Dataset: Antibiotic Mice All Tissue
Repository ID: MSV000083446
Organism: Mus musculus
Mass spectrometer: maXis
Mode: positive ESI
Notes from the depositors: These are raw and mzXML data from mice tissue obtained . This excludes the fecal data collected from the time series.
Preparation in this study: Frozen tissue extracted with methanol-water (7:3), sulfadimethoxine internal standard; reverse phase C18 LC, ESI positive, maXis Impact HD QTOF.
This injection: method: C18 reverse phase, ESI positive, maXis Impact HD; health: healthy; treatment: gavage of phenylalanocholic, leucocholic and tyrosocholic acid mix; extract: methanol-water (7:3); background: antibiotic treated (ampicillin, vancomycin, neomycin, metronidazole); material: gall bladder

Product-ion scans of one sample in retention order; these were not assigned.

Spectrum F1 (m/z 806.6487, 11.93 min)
strong (>30%): 184.0743
medium (5-30%): 806.6466 124.9982 622.4901 623.5064 146.9820 198.8620 746.5059 389.1953
weak (<5%): 185.0364 349.2002 183.9542 270.2332 804.5589

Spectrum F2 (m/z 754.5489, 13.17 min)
strong (>30%): 184.0722 389.3045
medium (5-30%): 146.9827 549.4835 390.3096 95.0846 551.4704 697.4684 574.4725 131.0847 614.5510 117.0710 614.5905 359.2623

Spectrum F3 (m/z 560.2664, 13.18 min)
strong (>30%): 194.1001 558.2437 558.2138 95.0827

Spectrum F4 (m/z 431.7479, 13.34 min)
strong (>30%): 184.0734 163.0147 189.0049
medium (5-30%): 174.9894 203.0179 229.0363 172.9951 124.9981 181.0247 170.9954 86.0941 205.0138 419.2598 185.0136
